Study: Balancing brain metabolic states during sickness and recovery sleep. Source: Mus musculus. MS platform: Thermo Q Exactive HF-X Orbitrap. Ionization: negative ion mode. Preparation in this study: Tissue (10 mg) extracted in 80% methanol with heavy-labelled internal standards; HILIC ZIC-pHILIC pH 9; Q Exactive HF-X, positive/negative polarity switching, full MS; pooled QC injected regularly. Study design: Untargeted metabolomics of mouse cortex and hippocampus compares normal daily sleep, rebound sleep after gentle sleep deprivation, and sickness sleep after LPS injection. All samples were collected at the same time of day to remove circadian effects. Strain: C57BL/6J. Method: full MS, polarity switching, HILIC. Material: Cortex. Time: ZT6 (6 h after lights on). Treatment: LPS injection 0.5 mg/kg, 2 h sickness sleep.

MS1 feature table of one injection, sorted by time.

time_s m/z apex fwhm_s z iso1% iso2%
79 531.2729 3.4e5 9 - - -
79 295.2275 3.4e5 21 - - -
79 130.0409 3.4e5 8 - - -
81 790.5402 3.2e6 8 1 51 -
81 277.1807 1.6e6 10 1 24 -
81 83.0250 1.4e6 4 - - -
81 772.5296 1.3e6 7 1 43 -
81 213.1859 9.7e5 10 - - -
81 269.2123 8.6e5 11 - - -
81 788.5245 7.7e5 6 1 57 -
81 271.2278 6.7e5 12 - - -
81 225.1859 5.3e5 8 - - -
81 269.1392 3.8e5 12 - - -
81 237.1860 3.6e5 9 - - -
81 303.2641 3.3e5 8 - - -
82 199.1703 3.4e6 11 1 12 -
82 762.5088 3.0e6 7 1 51 26
82 746.5140 2.1e6 10 1 58 -
82 766.5405 1.3e6 8 1 63 -
82 774.5458 1.2e6 7 1 70 -
82 748.5299 9.5e5 8 1 43 -
82 303.2771 8.7e5 9 - - -
82 299.2588 8.6e5 23 - - -
82 726.5455 8.3e5 10 1 41 -
82 738.5087 7.2e5 6 1 38 -
82 742.5402 6.9e5 9 1 31 -
82 722.5137 6.8e5 6 1 33 -
82 750.5453 6.6e5 9 1 60 -
82 700.5289 4.6e5 11 1 39 -
83 347.2100 3.9e6 8 2 50 -
83 77.2715 5.6e5 8 - - -
83 77.2722 3.4e5 8 - - -
84 165.0407 1.6e6 22 - - -
84 711.4236 1.5e6 8 1 47 -
84 239.0595 1.1e6 17 - - -
84 223.0282 9.0e5 16 - - -
84 697.2920 5.7e5 9 1 49 -
84 313.0786 5.2e5 9 - - -
84 285.2220 4.0e5 16 - - -
85 731.4045 3.9e5 10 - - -
85 286.2727 3.6e5 10 - - -
85 253.1445 3.3e5 7 - - -
86 310.3113 4.2e5 18 - - -
86 185.1182 3.8e5 32 - - -
86 700.5020 3.3e5 20 - - -
87 311.2954 2.9e6 14 1 21 -
87 866.5564 1.7e6 17 1 53 22
87 842.5563 1.4e6 18 - - -
87 568.2681 1.1e6 16 1 39 -
87 339.3266 8.8e5 16 1 28 -
87 892.5717 5.1e5 7 - - -
87 255.2674 4.7e5 21 - - -
87 846.5871 3.9e5 14 1 59 -
88 401.2906 2.6e6 17 1 25 -
88 71.0677 1.1e6 16 - - -
88 284.2580 9.4e5 16 - - -
88 403.3063 5.5e5 12 - - -
88 870.5871 5.2e5 18 - - -
88 284.6578 5.1e5 18 - - -
88 281.8809 5.0e5 19 - - -
88 297.2799 4.6e5 14 - - -
88 848.6028 4.5e5 16 1 53 -
88 373.2593 3.9e5 10 - - -
88 758.5715 3.6e5 19 - - -
88 715.6098 3.5e5 11 - - -
88 211.1339 3.3e5 16 - - -
89 143.1076 4.0e6 37 - - -
89 182.9639 2.6e6 4 - - -
89 257.2398 1.6e6 23 - - -
89 71.0683 1.0e6 16 - - -
89 792.5409 8.1e5 13 1 35 -
89 699.4977 6.2e5 23 - - -
89 894.5872 4.4e5 8 - - -
89 371.2802 4.1e5 13 - - -
89 818.5562 4.1e5 11 1 55 -
89 722.5993 3.7e5 10 - - -
89 199.1338 3.3e5 13 - - -
91 133.0658 3.4e6 16 1 10 -
91 296.2593 3.1e6 14 1 24 -
91 297.2432 2.1e6 14 1 24 -
91 85.0294 1.4e6 10 - - -
91 344.2805 1.1e6 16 - - -
91 70.5710 9.7e5 18 - - -
91 205.1597 9.5e5 20 - - -
91 393.2777 8.6e5 17 - - -
91 843.5595 8.1e5 17 - - -
91 219.1026 7.2e5 14 - - -
91 189.0920 6.7e5 13 - - -
91 794.5566 5.7e5 21 - - -
91 186.1134 5.3e5 14 - - -
91 673.4816 4.4e5 16 1 44 -
92 283.2521 1.6e6 12 1 23 -
92 115.0399 1.4e6 76 - - -
92 97.0294 1.1e6 12 - - -
92 457.1867 9.3e5 13 1 27 -
92 314.2699 9.0e5 14 - - -
92 723.5957 8.6e5 13 1 30 -
92 70.5716 8.6e5 17 - - -
92 326.2701 7.3e5 17 - - -
92 285.1260 6.1e5 9 - - -
